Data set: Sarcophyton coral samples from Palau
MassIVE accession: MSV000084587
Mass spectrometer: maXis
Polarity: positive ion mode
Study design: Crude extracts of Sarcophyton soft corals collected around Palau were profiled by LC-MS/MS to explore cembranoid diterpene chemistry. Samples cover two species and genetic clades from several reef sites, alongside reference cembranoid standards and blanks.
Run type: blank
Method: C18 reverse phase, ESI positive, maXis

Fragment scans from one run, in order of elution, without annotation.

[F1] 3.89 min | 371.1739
(145.0730, 7) / (187.0134, 9) / (188.0219, 25) / (203.1271, 11) / (325.1285, 100) / (326.1345, 12) / (327.1444, 7) / (331.9433, 12) / (339.1531, 42) / (340.1547, 9) / (353.1573, 7) / (355.9393, 11) / (369.1586, 18) / (371.1759, 29).

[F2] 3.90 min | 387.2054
(124.0883, 6) / (124.9901, 24) / (202.0857, 5) / (203.0811, 4) / (203.1241, 4) / (205.1178, 4) / (285.1682, 67) / (286.1730, 12) / (294.8998, 5) / (325.2090, 4) / (341.1978, 4) / (369.1491, 4) / (385.1894, 17) / (387.2047, 100).

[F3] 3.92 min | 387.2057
(84.9239, 6) / (107.0547, 6) / (111.0520, 7) / (124.9909, 13) / (185.0744, 7) / (202.0884, 7) / (244.0742, 7) / (285.1663, 60) / (286.1740, 8) / (294.8860, 7) / (341.1680, 8) / (343.1784, 10) / (385.2118, 10) / (387.2065, 100).

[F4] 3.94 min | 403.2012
(173.0733, 4) / (188.8946, 4) / (202.0852, 4) / (327.1808, 10) / (341.1995, 6) / (342.2050, 5) / (357.1898, 8) / (359.2064, 5) / (371.1768, 5) / (385.1898, 44) / (386.1958, 5) / (401.1869, 4) / (401.2256, 9) / (403.2004, 100).

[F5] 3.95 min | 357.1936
(81.0303, 9) / (93.0371, 12) / (97.0661, 8) / (105.0356, 15) / (158.9931, 9) / (159.0952, 9) / (171.0936, 18) / (173.0704, 9) / (195.0948, 9) / (221.1187, 8) / (223.1265, 9) / (247.1129, 18) / (355.1796, 85) / (357.1953, 100).

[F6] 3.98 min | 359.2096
(79.0169, 3) / (95.0501, 3) / (119.0547, 2) / (133.0980, 2) / (159.0902, 2) / (175.0877, 3) / (191.0816, 8) / (201.0689, 2) / (206.9043, 2) / (247.1150, 16) / (248.1142, 3) / (341.1982, 3) / (357.1937, 29) / (359.2096, 100).

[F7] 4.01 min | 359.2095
(105.0372, 11) / (107.0552, 5) / (133.0695, 5) / (145.0769, 5) / (147.0892, 5) / (171.0899, 5) / (175.1279, 5) / (188.8943, 8) / (191.0807, 7) / (247.1140, 11) / (341.2049, 8) / (343.2087, 7) / (357.1931, 20) / (359.2102, 100).

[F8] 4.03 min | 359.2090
(81.0343, 6) / (90.9416, 4) / (105.0395, 4) / (109.0667, 4) / (132.9003, 4) / (149.0690, 5) / (158.9377, 3) / (178.9053, 3) / (191.0853, 5) / (203.0871, 4) / (240.2164, 4) / (341.2053, 6) / (357.1949, 26) / (359.2091, 100).

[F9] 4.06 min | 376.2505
(126.0255, 2) / (208.1239, 4) / (209.1084, 16) / (210.1091, 2) / (218.1092, 6) / (219.0945, 2) / (275.1606, 10) / (292.1883, 23) / (293.1732, 16) / (294.1769, 2) / (302.1732, 29) / (303.1764, 5) / (358.2386, 3) / (376.2505, 100).

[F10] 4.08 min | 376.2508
(125.0408, 2) / (208.1248, 4) / (209.1082, 18) / (210.1093, 2) / (218.1096, 7) / (219.0950, 2) / (275.1606, 10) / (292.1881, 28) / (293.1732, 16) / (294.1758, 2) / (302.1732, 34) / (303.1760, 5) / (358.2391, 3) / (376.2504, 100).

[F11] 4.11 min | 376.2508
(208.1257, 4) / (209.1084, 18) / (210.0944, 2) / (218.1084, 6) / (219.0924, 2) / (275.1608, 10) / (276.1642, 2) / (292.1872, 29) / (293.1736, 15) / (294.1762, 3) / (302.1736, 33) / (303.1756, 5) / (358.2393, 3) / (376.2501, 100).

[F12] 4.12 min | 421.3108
(208.1264, 2) / (209.1113, 4) / (217.0708, 2) / (292.1847, 7) / (293.1737, 7) / (298.9804, 2) / (302.1741, 7) / (376.2505, 100) / (377.2539, 25) / (378.2638, 3) / (394.2587, 7) / (395.2754, 3) / (419.2327, 44) / (421.3069, 2).

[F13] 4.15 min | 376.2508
(125.0407, 3) / (126.0261, 6) / (191.0973, 3) / (209.1078, 20) / (218.1078, 9) / (274.1729, 3) / (275.1612, 14) / (292.1882, 33) / (293.1714, 21) / (294.1736, 3) / (302.1733, 34) / (303.1762, 8) / (358.2403, 3) / (376.2510, 100).

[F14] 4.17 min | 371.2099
(121.0742, 4) / (143.0529, 4) / (162.1010, 4) / (191.0468, 5) / (269.2172, 4) / (271.9147, 5) / (369.1951, 10) / (371.2089, 100).

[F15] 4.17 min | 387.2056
(117.1085, 2) / (124.9901, 2) / (126.0618, 4) / (143.0916, 47) / (144.0951, 6) / (224.9194, 1) / (234.1332, 2) / (277.1607, 2) / (285.1704, 10) / (285.2110, 7) / (286.2218, 2) / (371.1735, 2) / (385.1900, 4) / (387.2051, 100).

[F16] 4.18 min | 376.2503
(119.0535, 5) / (208.1271, 6) / (209.1070, 16) / (210.1070, 4) / (275.1611, 14) / (276.1663, 4) / (292.1881, 38) / (293.1732, 16) / (302.1741, 33) / (339.1896, 6) / (343.2161, 4) / (358.2398, 5) / (374.2301, 10) / (376.2495, 100).

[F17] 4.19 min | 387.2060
(100.0796, 4) / (117.1089, 3) / (124.9910, 4) / (126.0633, 3) / (143.0901, 99) / (144.0937, 9) / (165.0623, 3) / (233.1327, 6) / (277.1599, 3) / (285.1688, 8) / (285.2137, 19) / (286.2129, 3) / (385.1860, 8) / (387.2051, 100).

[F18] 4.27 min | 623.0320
(289.9304, 7) / (331.9420, 12) / (351.9493, 8) / (393.9607, 22) / (413.9685, 13) / (415.9648, 13) / (455.9829, 16) / (457.9801, 7) / (475.9899, 22) / (477.9840, 36) / (540.0035, 91) / (541.0048, 13) / (558.0142, 30) / (623.0328, 100).

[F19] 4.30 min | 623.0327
(289.9284, 7) / (331.9425, 11) / (351.9506, 9) / (393.9624, 22) / (413.9687, 14) / (415.9651, 12) / (455.9819, 18) / (457.9764, 6) / (475.9887, 22) / (477.9853, 32) / (540.0034, 88) / (541.0063, 11) / (558.0138, 29) / (623.0319, 100).

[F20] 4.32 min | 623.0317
(269.9207, 5) / (331.9421, 10) / (351.9505, 5) / (393.9633, 17) / (413.9699, 12) / (415.9655, 12) / (455.9823, 17) / (457.9806, 5) / (475.9892, 18) / (477.9855, 32) / (540.0036, 81) / (541.0058, 10) / (558.0132, 24) / (623.0319, 100).

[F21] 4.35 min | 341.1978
(95.0517, 2) / (109.0342, 3) / (121.0718, 2) / (160.8991, 2) / (182.9330, 2) / (185.1095, 2) / (188.8935, 3) / (201.0564, 2) / (214.8964, 2) / (223.1287, 2) / (285.1673, 2) / (312.1704, 2) / (325.2047, 2) / (341.1973, 100).

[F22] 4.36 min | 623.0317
(289.9281, 5) / (331.9419, 7) / (351.9499, 7) / (393.9624, 14) / (413.9686, 10) / (415.9664, 10) / (455.9831, 14) / (457.9790, 5) / (475.9887, 17) / (477.9839, 31) / (540.0016, 80) / (541.0069, 9) / (558.0136, 24) / (623.0313, 100).

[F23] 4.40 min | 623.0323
(331.9430, 10) / (351.9492, 5) / (393.9626, 14) / (413.9697, 13) / (415.9641, 11) / (437.1851, 5) / (455.9830, 13) / (457.9785, 4) / (475.9875, 17) / (477.9848, 33) / (540.0029, 92) / (541.0098, 9) / (558.0165, 26) / (623.0318, 100).

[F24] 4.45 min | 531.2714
(84.8937, 2) / (114.0368, 3) / (118.0566, 8) / (119.0552, 100) / (120.0586, 7) / (133.0366, 25) / (135.0531, 7) / (213.0894, 5) / (255.1070, 4) / (263.1121, 6) / (427.2629, 3) / (437.1849, 36) / (438.1911, 9) / (439.1931, 3).

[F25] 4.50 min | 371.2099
(109.0676, 2) / (119.0556, 3) / (123.0872, 3) / (132.0269, 2) / (149.0675, 2) / (175.0885, 2) / (211.1855, 2) / (265.9275, 2) / (268.2480, 100) / (269.2510, 12) / (270.8949, 2) / (355.9458, 3) / (369.2039, 5) / (371.2095, 35).

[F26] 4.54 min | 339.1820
(93.0344, 11) / (95.0154, 10) / (107.0505, 10) / (121.0334, 34) / (123.0861, 16) / (129.0412, 13) / (130.9713, 12) / (144.9038, 10) / (169.0774, 11) / (174.9467, 12) / (225.1457, 13) / (267.0381, 11) / (337.2215, 12) / (339.1806, 100).

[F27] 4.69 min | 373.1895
(130.9738, 8) / (133.0745, 6) / (149.0312, 17) / (177.0652, 7) / (183.0958, 7) / (199.0881, 6) / (206.9090, 7) / (214.9048, 7) / (230.8611, 6) / (269.9155, 6) / (297.9739, 6) / (371.1768, 9) / (371.2061, 8) / (373.1892, 100).

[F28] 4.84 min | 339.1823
(95.0516, 4) / (107.0520, 3) / (119.0540, 5) / (131.0583, 4) / (155.0835, 4) / (189.0774, 4) / (261.0617, 10) / (262.0651, 3) / (279.0755, 16) / (297.0903, 15) / (317.1256, 6) / (329.1758, 4) / (335.1429, 10) / (339.1823, 100).

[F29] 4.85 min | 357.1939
(187.0867, 7) / (261.0629, 15) / (279.0777, 17) / (297.0888, 41) / (301.1652, 15) / (317.1306, 56) / (323.1446, 7) / (335.1425, 100) / (336.1454, 21) / (341.1497, 9) / (353.1549, 65) / (354.1573, 19) / (355.1735, 12) / (357.1934, 27).

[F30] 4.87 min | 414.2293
(119.0560, 2) / (133.0362, 17) / (185.1126, 1) / (317.1329, 3) / (329.1593, 6) / (330.1617, 1) / (335.0836, 2) / (335.1425, 11) / (351.1131, 2) / (353.1534, 9) / (354.1547, 1) / (396.2176, 30) / (397.2228, 8) / (414.2296, 100).

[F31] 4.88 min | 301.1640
(95.0524, 27) / (107.0535, 18) / (119.0570, 38) / (133.0724, 27) / (135.0874, 24) / (145.0748, 39) / (161.0703, 21) / (163.0854, 23) / (175.0892, 19) / (261.0647, 58) / (279.0744, 76) / (297.0878, 100) / (298.0896, 22) / (301.1665, 28).

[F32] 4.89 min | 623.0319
(289.9295, 7) / (331.9431, 8) / (351.9499, 4) / (393.9625, 16) / (413.9694, 11) / (415.9652, 9) / (455.9808, 14) / (457.9763, 5) / (475.9887, 17) / (477.9856, 30) / (540.0034, 80) / (541.0049, 10) / (558.0158, 27) / (623.0312, 100).

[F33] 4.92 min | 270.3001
(95.0539, 1) / (100.0791, 1) / (102.0599, 1) / (102.0954, 2) / (114.0956, 1) / (119.0565, 1) / (132.9018, 1) / (153.0300, 1) / (159.0913, 1) / (184.1831, 5) / (186.1998, 34) / (187.2030, 4) / (191.0833, 1) / (270.3005, 100).

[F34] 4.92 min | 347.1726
(95.0504, 2) / (105.0351, 2) / (149.0674, 2) / (159.0900, 2) / (165.0624, 2) / (175.0503, 4) / (177.0678, 2) / (202.0897, 2) / (290.0921, 2) / (291.1059, 18) / (292.1096, 4) / (312.2770, 2) / (345.1893, 2) / (347.1721, 100).

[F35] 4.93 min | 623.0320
(289.9294, 5) / (331.9418, 6) / (351.9526, 6) / (353.9438, 4) / (393.9619, 16) / (413.9697, 10) / (415.9649, 11) / (455.9811, 14) / (475.9890, 14) / (477.9844, 29) / (540.0027, 80) / (541.0084, 9) / (558.0150, 24) / (623.0312, 100).

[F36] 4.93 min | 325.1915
(107.0185, 2) / (111.0127, 7) / (115.0071, 2) / (125.0296, 4) / (153.0283, 16) / (163.0125, 3) / (163.0882, 3) / (181.0253, 3) / (181.0987, 3) / (191.0848, 13) / (209.0969, 100) / (210.1010, 11) / (219.0797, 4) / (237.0943, 13).

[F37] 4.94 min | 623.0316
(289.9282, 5) / (331.9425, 10) / (351.9500, 9) / (393.9628, 18) / (413.9706, 13) / (415.9650, 12) / (455.9833, 17) / (457.9795, 6) / (475.9895, 19) / (477.9853, 29) / (540.0034, 84) / (541.0084, 11) / (558.0159, 27) / (623.0316, 100).

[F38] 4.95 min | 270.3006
(85.0651, 1) / (102.0964, 4) / (105.0357, 1) / (156.1541, 1) / (158.1655, 9) / (171.0930, 1) / (184.1842, 3) / (186.1997, 28) / (187.2039, 3) / (226.2285, 1) / (250.9283, 1) / (270.3000, 100).

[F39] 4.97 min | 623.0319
(289.9276, 5) / (291.9251, 5) / (331.9411, 9) / (351.9497, 8) / (393.9616, 19) / (413.9707, 14) / (415.9664, 12) / (455.9816, 17) / (475.9886, 20) / (477.9848, 29) / (540.0034, 84) / (541.0060, 9) / (558.0139, 30) / (623.0316, 100).

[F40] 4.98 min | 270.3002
(102.0949, 2) / (156.1526, 1) / (158.1644, 18) / (168.9965, 1) / (184.1833, 2) / (185.1138, 2) / (186.2000, 24) / (187.2020, 3) / (188.8945, 1) / (194.9325, 1) / (202.9225, 1) / (226.2321, 3) / (238.9483, 1) / (270.3006, 100).

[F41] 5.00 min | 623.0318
(289.9292, 5) / (331.9429, 9) / (351.9506, 6) / (393.9618, 18) / (413.9709, 11) / (415.9638, 10) / (455.9818, 16) / (457.9775, 5) / (475.9883, 18) / (477.9837, 33) / (540.0034, 78) / (541.0082, 11) / (558.0151, 25) / (623.0320, 100).

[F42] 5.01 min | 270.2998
(93.0354, 5) / (121.0717, 3) / (148.9841, 3) / (158.1649, 6) / (162.8960, 3) / (163.0479, 3) / (171.0925, 4) / (184.1821, 5) / (186.1985, 27) / (187.2026, 4) / (192.8833, 3) / (211.1272, 3) / (226.2356, 2) / (270.2998, 100).

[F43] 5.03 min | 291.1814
(91.0194, 3) / (140.8920, 2) / (145.0747, 2) / (147.0909, 4) / (157.0768, 2) / (161.0710, 3) / (188.8984, 3) / (206.9090, 2) / (217.1377, 3) / (219.1193, 4) / (233.1358, 27) / (249.1683, 100) / (250.1730, 12) / (291.1809, 5).

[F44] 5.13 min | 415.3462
(70.0264, 22) / (97.0428, 5) / (113.0407, 5) / (115.0559, 100) / (116.0402, 32) / (133.0362, 30) / (133.0682, 12) / (158.0547, 6) / (361.3124, 6) / (379.3244, 10) / (380.3048, 10) / (397.3371, 6) / (398.3268, 7) / (415.3474, 9).

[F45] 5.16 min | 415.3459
(70.0272, 21) / (113.0410, 7) / (115.0557, 100) / (116.0401, 48) / (133.0684, 10) / (141.0389, 6) / (158.0553, 6) / (361.3097, 7) / (379.3260, 8) / (380.3070, 12) / (381.3102, 4) / (397.3343, 7) / (398.3192, 8) / (415.3448, 7).

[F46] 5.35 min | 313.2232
(107.0545, 8) / (119.0573, 15) / (121.0700, 7) / (133.0731, 10) / (135.0523, 8) / (145.0721, 16) / (149.0703, 7) / (158.9035, 12) / (161.0700, 12) / (171.0920, 7) / (175.0876, 13) / (177.0668, 8) / (278.9336, 7) / (313.2237, 100).

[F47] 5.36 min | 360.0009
(119.0525, 6) / (123.0513, 6) / (140.9438, 4) / (145.0736, 4) / (188.8960, 4) / (202.0906, 7) / (206.9074, 5) / (247.1271, 9) / (296.9820, 5) / (357.1702, 5) / (357.1957, 7) / (357.2511, 100) / (358.1908, 7) / (358.2567, 36).

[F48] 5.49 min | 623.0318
(289.9297, 5) / (331.9432, 10) / (351.9511, 5) / (393.9639, 18) / (413.9701, 10) / (415.9656, 11) / (455.9817, 20) / (457.9789, 5) / (475.9883, 17) / (477.9845, 28) / (540.0043, 89) / (541.0054, 7) / (558.0156, 28) / (623.0317, 100).

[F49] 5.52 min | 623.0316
(331.9428, 10) / (351.9498, 8) / (393.9630, 13) / (395.9590, 4) / (413.9720, 11) / (415.9659, 11) / (455.9801, 13) / (457.9793, 6) / (475.9892, 16) / (477.9843, 27) / (540.0037, 80) / (541.0090, 8) / (558.0158, 24) / (623.0319, 100).

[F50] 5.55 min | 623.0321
(290.9123, 5) / (331.9416, 9) / (351.9502, 6) / (393.9615, 15) / (413.9691, 11) / (415.9665, 8) / (455.9830, 14) / (457.9745, 5) / (475.9896, 17) / (477.9835, 27) / (540.0040, 70) / (541.0070, 9) / (558.0150, 22) / (623.0321, 100).

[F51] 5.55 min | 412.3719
(84.0444, 4) / (102.0589, 19) / (123.0872, 4) / (136.8921, 2) / (184.1467, 3) / (255.2159, 69) / (256.2210, 15) / (272.2422, 19) / (273.2489, 3) / (312.2772, 100) / (313.2806, 20) / (327.1727, 2) / (356.3030, 3) / (412.3718, 51).

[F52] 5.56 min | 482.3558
(86.0612, 9) / (104.0744, 100) / (105.0789, 7) / (124.9704, 27) / (125.9753, 1) / (166.0381, 3) / (168.9078, 1) / (184.0504, 88) / (185.0523, 7) / (186.0550, 2) / (422.8749, 1) / (465.3424, 1) / (482.3549, 57).

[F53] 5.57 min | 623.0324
(289.9295, 5) / (325.2020, 6) / (331.9434, 9) / (351.9490, 6) / (393.9644, 16) / (413.9692, 8) / (415.9639, 9) / (455.9837, 16) / (475.9884, 18) / (477.9854, 34) / (540.0035, 77) / (541.0032, 8) / (558.0155, 29) / (623.0323, 100).

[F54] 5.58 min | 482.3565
(71.0356, 4) / (86.0626, 16) / (104.0746, 100) / (105.0770, 5) / (124.9697, 16) / (179.9873, 5) / (183.0918, 4) / (184.0518, 85) / (185.0544, 7) / (359.1764, 6) / (405.1952, 4) / (479.2594, 11) / (480.2574, 5) / (482.3581, 51).

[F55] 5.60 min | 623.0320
(289.9286, 5) / (331.9423, 9) / (351.9488, 7) / (393.9625, 15) / (413.9685, 9) / (415.9669, 10) / (455.9821, 17) / (457.9766, 5) / (475.9905, 13) / (477.9843, 30) / (540.0038, 76) / (541.0070, 9) / (558.0134, 25) / (623.0317, 100).

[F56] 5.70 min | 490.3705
(86.0634, 4) / (104.0746, 67) / (105.0798, 4) / (119.0565, 1) / (132.0739, 19) / (133.0780, 2) / (206.9100, 2) / (308.9192, 1) / (490.3697, 100).

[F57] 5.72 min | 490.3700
(104.0746, 57) / (132.0726, 25) / (189.0196, 4) / (490.3705, 100).

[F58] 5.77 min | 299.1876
(105.0374, 58) / (119.0546, 50) / (131.0560, 100) / (143.0576, 80) / (145.0740, 79) / (158.1668, 71) / (159.0556, 48) / (161.0711, 71) / (171.0948, 81) / (175.0867, 90) / (186.2016, 66) / (187.1269, 69) / (253.1797, 56) / (283.1948, 47).

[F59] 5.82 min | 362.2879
(81.0299, 9) / (84.0471, 11) / (102.0592, 71) / (123.0868, 35) / (124.0905, 8) / (128.0779, 9) / (135.0891, 9) / (283.2489, 79) / (284.2513, 8) / (302.1805, 31) / (340.3107, 100) / (341.3112, 11) / (360.1755, 8) / (362.2875, 26).

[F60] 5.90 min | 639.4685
(99.0473, 28) / (115.0443, 38) / (117.0602, 12) / (133.0573, 24) / (157.0960, 100) / (227.1816, 22) / (243.1031, 12) / (247.1889, 19) / (325.1981, 33) / (327.2160, 12) / (339.1799, 14) / (341.1942, 14) / (463.2484, 12) / (636.4389, 13).

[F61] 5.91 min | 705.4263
(89.0256, 2) / (133.0590, 3) / (144.0495, 1) / (247.1838, 1) / (262.9041, 1) / (291.2231, 1) / (437.1910, 1) / (644.0084, 5) / (702.4274, 1) / (702.9150, 1) / (703.3746, 2) / (703.4222, 1) / (703.9243, 2) / (705.4240, 100).

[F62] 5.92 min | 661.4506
(133.0581, 1) / (343.2064, 1) / (619.3972, 1) / (661.4507, 100).

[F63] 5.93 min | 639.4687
(99.0489, 34) / (121.0361, 33) / (123.0854, 29) / (133.0575, 30) / (157.0971, 100) / (291.2146, 72) / (319.2164, 30) / (325.2035, 33) / (327.2149, 27) / (339.1830, 52) / (596.8298, 38) / (636.3806, 39) / (636.8724, 64) / (637.3104, 32).

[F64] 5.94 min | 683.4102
(121.0350, 1) / (133.0576, 3) / (166.0665, 1) / (177.0889, 1) / (210.0947, 1) / (226.9282, 1) / (247.1914, 3) / (291.2176, 2) / (372.9945, 1) / (407.1894, 1) / (680.3959, 2) / (680.8954, 2) / (681.4403, 1) / (683.4096, 100).

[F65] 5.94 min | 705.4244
(133.0593, 1) / (291.2203, 1) / (304.8933, 1) / (366.8631, 1) / (374.2263, 1) / (387.1954, 2) / (407.1924, 2) / (616.7501, 1) / (639.3804, 3) / (644.0087, 7) / (645.0176, 1) / (702.4129, 3) / (703.4106, 2) / (705.4250, 100).

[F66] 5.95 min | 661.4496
(121.0354, 1) / (184.0513, 1) / (247.1908, 1) / (258.0919, 1) / (291.2193, 1) / (341.1962, 2) / (343.2126, 1) / (407.1941, 1) / (595.8560, 1) / (619.3977, 1) / (658.3793, 1) / (658.8920, 1) / (659.3776, 1) / (661.4501, 100).

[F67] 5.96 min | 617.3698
(133.0603, 2) / (177.0913, 2) / (247.1906, 2) / (291.2184, 2) / (393.9612, 3) / (415.9662, 1) / (455.9867, 5) / (475.9938, 4) / (477.9806, 9) / (540.0035, 30) / (558.0169, 6) / (614.3530, 4) / (614.8553, 1) / (617.3682, 100).

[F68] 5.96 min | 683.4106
(135.0516, 2) / (177.0874, 3) / (196.0854, 5) / (408.8570, 3) / (616.9932, 3) / (617.3583, 2) / (619.3860, 2) / (683.4097, 100).

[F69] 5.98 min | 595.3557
(90.9401, 1) / (121.0327, 1) / (165.0653, 1) / (188.0772, 1) / (247.1875, 4) / (262.9025, 1) / (278.1960, 1) / (354.8806, 1) / (574.4028, 1) / (592.3484, 4) / (595.3553, 100).

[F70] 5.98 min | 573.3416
(104.0738, 1) / (117.9688, 1) / (144.0518, 1) / (149.0707, 1) / (157.0656, 1) / (236.9076, 2) / (247.1839, 2) / (304.8991, 1) / (316.8880, 1) / (344.8727, 1) / (353.1995, 1) / (570.3411, 2) / (570.8380, 4) / (573.3411, 100).

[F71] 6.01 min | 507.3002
(158.0425, 3) / (354.8866, 4) / (378.1905, 3) / (444.2357, 4) / (483.2682, 3) / (504.2913, 13) / (505.3806, 3) / (507.3015, 100).

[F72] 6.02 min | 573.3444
(123.0487, 5) / (133.0547, 10) / (288.9113, 5) / (360.8769, 4) / (366.8727, 4) / (453.2851, 9) / (570.3281, 5) / (571.3413, 6) / (573.3400, 100).

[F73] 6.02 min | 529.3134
(324.8809, 7) / (342.8956, 4) / (422.8255, 4) / (437.1835, 4) / (529.3145, 100).

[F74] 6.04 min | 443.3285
(340.8895, 1) / (373.1588, 1) / (441.3108, 11) / (441.7571, 1) / (443.3277, 100).

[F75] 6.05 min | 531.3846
(220.9161, 1) / (262.9037, 1) / (402.1485, 1) / (414.9638, 1) / (529.3113, 3) / (529.3676, 13) / (529.8189, 2) / (531.3829, 100).

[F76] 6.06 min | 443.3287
(329.1752, 1) / (355.1476, 1) / (419.1624, 1) / (441.3135, 12) / (443.3281, 100).

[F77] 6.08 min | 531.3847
(120.9386, 2) / (207.9750, 1) / (365.1855, 1) / (367.3083, 1) / (429.2612, 2) / (447.2813, 5) / (448.2903, 1) / (529.3118, 5) / (529.3640, 10) / (529.8126, 2) / (531.3844, 100).

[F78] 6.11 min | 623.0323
(290.9138, 5) / (331.9426, 8) / (351.9505, 6) / (393.9612, 15) / (413.9701, 11) / (415.9651, 11) / (455.9811, 15) / (457.9765, 5) / (475.9882, 19) / (477.9847, 30) / (540.0048, 92) / (541.0070, 11) / (558.0142, 27) / (623.0323, 100).

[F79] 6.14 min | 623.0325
(331.9418, 10) / (351.9501, 9) / (393.9628, 23) / (413.9701, 14) / (415.9675, 11) / (455.9827, 15) / (475.9893, 22) / (477.9851, 32) / (540.0031, 86) / (541.0052, 11) / (558.0142, 32) / (619.4371, 11) / (620.4417, 13) / (623.0317, 100).

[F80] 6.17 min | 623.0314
(289.9292, 7) / (331.9415, 9) / (393.9628, 18) / (413.9703, 14) / (415.9644, 12) / (455.9819, 17) / (475.9883, 18) / (477.9842, 33) / (540.0042, 86) / (541.0064, 11) / (558.0151, 25) / (619.4348, 8) / (620.4423, 11) / (623.0319, 100).

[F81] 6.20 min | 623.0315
(331.9419, 13) / (351.9504, 8) / (393.9627, 20) / (413.9687, 13) / (415.9648, 12) / (455.9839, 17) / (475.9893, 17) / (477.9841, 33) / (540.0037, 84) / (541.0060, 10) / (558.0159, 26) / (619.4387, 10) / (620.4424, 10) / (623.0307, 100).

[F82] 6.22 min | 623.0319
(331.9428, 14) / (351.9496, 9) / (393.9640, 20) / (413.9706, 12) / (415.9661, 12) / (455.9829, 19) / (475.9889, 21) / (477.9851, 30) / (540.0043, 88) / (541.0052, 9) / (558.0148, 26) / (619.4410, 7) / (620.4418, 11) / (623.0315, 100).

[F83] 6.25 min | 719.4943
(719.4941, 100).

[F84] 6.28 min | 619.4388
(289.9287, 4) / (331.9424, 5) / (333.9382, 3) / (351.9498, 5) / (393.9621, 16) / (413.9688, 8) / (415.9656, 9) / (455.9835, 10) / (475.9898, 13) / (477.9848, 22) / (540.0037, 64) / (541.0089, 5) / (558.0139, 18) / (619.4390, 100).

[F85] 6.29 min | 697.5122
(99.0468, 17) / (115.0433, 12) / (157.0969, 36) / (158.1030, 6) / (215.1477, 4) / (505.9062, 5) / (693.4904, 10) / (694.4833, 100) / (695.4879, 25).

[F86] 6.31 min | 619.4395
(331.9426, 5) / (351.9489, 4) / (353.9463, 3) / (393.9633, 12) / (413.9672, 6) / (415.9658, 6) / (455.9806, 9) / (457.9772, 3) / (475.9884, 12) / (477.9858, 18) / (540.0047, 51) / (541.0099, 4) / (558.0140, 18) / (619.4391, 100).

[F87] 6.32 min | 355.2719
(107.0543, 3) / (152.9245, 3) / (188.8945, 3) / (220.9164, 2) / (230.1228, 2) / (324.3141, 5) / (355.2727, 100).

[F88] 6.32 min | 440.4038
(85.0281, 3) / (102.0590, 13) / (123.0872, 4) / (184.1472, 2) / (283.2491, 65) / (284.2525, 14) / (300.2762, 15) / (301.2789, 3) / (340.3100, 100) / (341.3140, 27) / (342.3179, 4) / (366.3326, 1) / (384.3376, 1) / (440.4047, 55).

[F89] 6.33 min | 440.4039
(85.0293, 3) / (102.0584, 14) / (123.0868, 4) / (128.0776, 2) / (184.1463, 2) / (283.2489, 72) / (284.2526, 14) / (300.2760, 16) / (301.2805, 3) / (340.3100, 100) / (341.3129, 24) / (342.3149, 2) / (384.3390, 2) / (440.4034, 48).

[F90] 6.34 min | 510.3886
(71.0330, 1) / (86.0610, 11) / (89.0237, 1) / (104.0745, 100) / (105.0767, 6) / (124.9703, 25) / (166.0388, 4) / (184.0510, 89) / (185.0542, 5) / (492.3810, 1) / (510.3889, 73).

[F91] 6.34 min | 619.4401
(289.9296, 3) / (331.9418, 7) / (351.9483, 3) / (393.9643, 10) / (413.9685, 8) / (415.9645, 7) / (455.9827, 10) / (457.9778, 3) / (475.9910, 12) / (477.9848, 19) / (540.0040, 56) / (541.0065, 4) / (558.0156, 19) / (619.4397, 100).
